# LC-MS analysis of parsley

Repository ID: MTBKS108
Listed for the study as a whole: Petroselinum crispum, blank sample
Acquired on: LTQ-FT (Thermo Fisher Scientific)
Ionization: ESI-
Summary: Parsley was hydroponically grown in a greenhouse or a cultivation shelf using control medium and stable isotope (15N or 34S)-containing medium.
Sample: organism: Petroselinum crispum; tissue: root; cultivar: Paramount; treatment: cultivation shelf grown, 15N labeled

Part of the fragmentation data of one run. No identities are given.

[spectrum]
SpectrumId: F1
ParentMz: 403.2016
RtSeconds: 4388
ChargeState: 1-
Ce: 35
#1 359.2747 [1000]
#2 275.2789 [45]
#3 273.2128 [39]
#4 203.2457 [39]
#5 315.3745 [33]
#6 255.2934 [29]
#7 341.2967 [25]

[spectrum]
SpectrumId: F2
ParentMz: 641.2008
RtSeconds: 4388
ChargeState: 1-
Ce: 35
#1 503.2516 [1000]
#2 521.1566 [93]
#3 459.2443 [28]

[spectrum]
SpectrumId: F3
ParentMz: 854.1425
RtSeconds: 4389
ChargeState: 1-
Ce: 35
#1 809.2787 [1000]
#2 603.1114 [890]
#3 810.2460 [599]
#4 558.2319 [471]
#5 559.2413 [446]
#6 604.0744 [278]
#7 560.1865 [121]

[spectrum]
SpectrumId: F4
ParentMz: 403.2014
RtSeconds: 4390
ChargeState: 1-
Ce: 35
#1 359.2435 [1000]
#2 275.3177 [41]
#3 255.2582 [40]
#4 315.3222 [39]
#5 203.1421 [33]
#6 273.1612 [31]
#7 165.1856 [22]

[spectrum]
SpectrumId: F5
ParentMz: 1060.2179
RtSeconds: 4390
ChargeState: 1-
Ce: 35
#1 810.3066 [1000]
#2 811.2538 [374]
#3 809.4066 [354]

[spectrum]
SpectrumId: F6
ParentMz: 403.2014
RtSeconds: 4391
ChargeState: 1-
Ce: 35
#1 360.2917 [1000]
#2 276.2339 [48]
#3 256.2567 [39]
#4 316.2933 [32]
#5 274.2322 [29]
#6 273.2486 [27]
#7 358.6814 [26]
#8 203.0532 [23]
#9 342.3385 [23]
#10 165.0714 [23]

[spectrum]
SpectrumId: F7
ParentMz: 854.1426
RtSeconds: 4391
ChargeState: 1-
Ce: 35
#1 809.2734 [1000]
#2 603.1328 [869]
#3 810.2662 [593]
#4 559.2305 [505]
#5 558.1638 [454]
#6 604.0820 [316]
#7 560.1918 [127]

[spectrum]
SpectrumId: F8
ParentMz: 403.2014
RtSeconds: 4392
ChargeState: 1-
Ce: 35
#1 359.3219 [1000]
#2 360.3458 [629]
#3 275.2928 [47]
#4 315.2678 [42]
#5 255.2378 [42]
#6 273.1687 [39]
#7 203.1323 [35]
#8 165.1775 [31]
#9 276.2384 [26]
#10 234.0857 [21]
#11 256.2198 [20]

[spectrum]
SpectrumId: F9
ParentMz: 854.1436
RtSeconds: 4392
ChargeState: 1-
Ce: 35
#1 809.2986 [1000]
#2 603.1131 [904]
#3 810.2440 [591]
#4 558.2134 [540]
#5 559.2167 [486]
#6 604.0731 [281]
#7 560.2245 [161]

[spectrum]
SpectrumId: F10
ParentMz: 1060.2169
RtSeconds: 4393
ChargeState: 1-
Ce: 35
#1 810.2891 [1000]
#2 809.4155 [417]
#3 811.2571 [341]

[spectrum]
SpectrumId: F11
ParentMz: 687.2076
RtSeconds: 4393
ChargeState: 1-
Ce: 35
#1 280.3213 [1000]
#2 279.2247 [878]
#3 434.9871 [651]
#4 669.0500 [541]
#5 625.2408 [385]
#6 423.2346 [375]
#7 525.5394 [302]
#8 641.3962 [244]
#9 251.2692 [222]
#10 256.3192 [190]
#11 549.2952 [148]
#12 652.5047 [136]
#13 570.3190 [128]
#14 435.6520 [110]
#15 507.4112 [94]
#16 530.6266 [93]
#17 379.1356 [91]
#18 563.9219 [90]
#19 222.2298 [84]
#20 643.2495 [84]
#21 483.3599 [82]
#22 524.3453 [75]
#23 603.1439 [67]
#24 399.3687 [58]
#25 424.3049 [46]
#26 391.2516 [43]
#27 420.0272 [39]
#28 537.4446 [33]

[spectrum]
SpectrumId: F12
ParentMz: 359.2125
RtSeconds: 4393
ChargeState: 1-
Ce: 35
#1 341.3480 [1000]
#2 255.2195 [384]
#3 315.2725 [317]
#4 273.1874 [217]
#5 272.2746 [152]
#6 245.2326 [136]
#7 206.9984 [135]
#8 275.2765 [133]
#9 189.1417 [126]
#10 233.2028 [98]
#11 287.3023 [88]
#12 248.1897 [79]
#13 235.2109 [78]
#14 234.2128 [78]
#15 229.1832 [75]
#16 299.2474 [67]
#17 168.9681 [55]
#18 165.1719 [50]
#19 340.2731 [48]
#20 167.0486 [46]
#21 313.3849 [43]
#22 217.0416 [41]
#23 155.0978 [38]
#24 191.0331 [36]
#25 195.1526 [33]
#26 181.1106 [30]
#27 323.3054 [25]
#28 260.2675 [25]
